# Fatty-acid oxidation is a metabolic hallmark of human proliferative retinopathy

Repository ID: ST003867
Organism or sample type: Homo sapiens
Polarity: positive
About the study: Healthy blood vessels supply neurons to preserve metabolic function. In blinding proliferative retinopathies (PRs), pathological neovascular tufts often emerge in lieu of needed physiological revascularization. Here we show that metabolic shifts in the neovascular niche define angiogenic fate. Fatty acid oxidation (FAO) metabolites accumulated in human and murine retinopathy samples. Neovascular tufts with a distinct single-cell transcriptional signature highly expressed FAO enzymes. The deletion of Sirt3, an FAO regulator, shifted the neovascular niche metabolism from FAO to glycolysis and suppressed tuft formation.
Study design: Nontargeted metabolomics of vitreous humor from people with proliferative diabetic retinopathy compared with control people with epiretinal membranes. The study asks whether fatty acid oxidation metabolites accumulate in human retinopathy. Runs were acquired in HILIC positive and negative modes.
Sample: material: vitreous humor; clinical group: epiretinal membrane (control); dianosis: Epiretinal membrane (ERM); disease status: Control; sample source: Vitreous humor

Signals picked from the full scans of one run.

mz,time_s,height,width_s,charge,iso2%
125.986,746,1.4e6,5,-,-
74.096,747,2.2e6,2,-,-
158.027,748,2.8e6,4,-,-
74.096,748,2.3e6,8,-,-
214.090,749,1.5e7,319,-,-
74.096,752,2.3e6,5,-,-
125.986,755,1.3e6,5,-,-
74.096,756,2.3e6,9,-,-
158.027,757,2.9e6,6,-,-
141.959,757,1.3e6,10,-,-
141.959,760,1.4e6,2,-,-
158.027,761,2.9e6,6,-,-
125.986,761,1.4e6,4,-,-
141.959,766,1.4e6,4,-,-
74.096,769,2.3e6,3,-,-
141.959,769,1.5e6,3,-,-
74.096,770,2.3e6,18,-,-
141.959,772,1.5e6,7,-,-
158.027,778,3.1e6,9,-,-
141.959,784,1.6e6,10,-,-
158.027,790,2.9e6,2,-,-
74.096,791,2.3e6,5,-,-
141.959,792,1.7e6,13,-,-
74.096,799,2.3e6,9,-,-
182.985,800,1.6e6,126,-,-
158.027,803,3.3e6,17,-,-
214.090,803,1.6e7,49,-,-
141.959,803,1.7e6,11,-,-
158.027,805,2.7e6,4,-,-
74.096,810,2.2e6,3,-,-
141.959,812,1.7e6,6,-,-
74.096,818,2.1e6,3,-,-
74.096,822,2.2e6,3,-,-
158.027,823,3.2e6,19,-,-
141.959,823,1.8e6,13,-,-
74.096,829,2.1e6,4,-,-
74.096,834,2.3e6,8,-,-
158.027,835,2.9e6,6,-,-
74.096,838,2.1e6,3,-,-
158.027,839,3.2e6,5,-,-
74.096,841,2.4e6,16,-,-
141.959,842,1.8e6,8,-,-
74.096,846,2.1e6,3,-,-
158.027,848,3.0e6,4,-,-
141.959,850,1.9e6,9,-,-
141.959,856,1.9e6,4,-,-
158.027,859,3.0e6,13,-,-
74.096,861,2.2e6,3,-,-
74.096,865,2.1e6,3,-,-
141.959,865,1.8e6,3,-,-
74.096,868,2.3e6,6,-,-
214.090,869,1.6e7,62,-,-
74.096,871,2.2e6,5,-,-
74.096,873,2.3e6,4,-,-
158.027,876,2.9e6,4,-,-
74.096,877,2.2e6,3,-,-
158.027,879,3.2e6,3,-,-
74.096,879,2.2e6,8,-,-
141.959,879,2.0e6,7,-,-
74.096,883,2.1e6,2,-,-
74.096,885,2.1e6,2,-,-
141.959,889,2.1e6,12,-,-
158.027,891,3.3e6,8,-,-
74.096,891,2.2e6,7,-,-
141.959,893,2.0e6,3,-,-
74.096,895,2.2e6,2,-,-
141.959,901,1.9e6,4,-,-
158.027,902,3.1e6,9,-,-
74.096,902,2.2e6,2,-,-
74.096,904,2.3e6,10,-,-
158.027,908,2.7e6,4,-,-
141.959,909,2.0e6,8,-,-
158.027,923,3.2e6,15,-,-
74.096,923,2.3e6,2,-,-
141.959,923,2.1e6,4,-,-
215.093,923,1.8e6,494,-,-
74.096,926,2.2e6,4,-,-
182.985,929,2.0e6,155,-,-
74.096,929,2.2e6,2,-,-
198.185,934,2.0e6,166,-,-
74.096,935,2.2e6,7,-,-
158.027,937,3.1e6,8,-,-
74.096,937,2.2e6,3,-,-
158.027,939,3.0e6,2,-,-
158.027,940,3.0e6,3,-,-
74.096,941,2.2e6,5,-,-
158.027,947,3.1e6,12,-,-
141.959,955,2.1e6,11,-,-
74.096,955,2.0e6,3,-,-
74.096,956,2.2e6,12,-,-
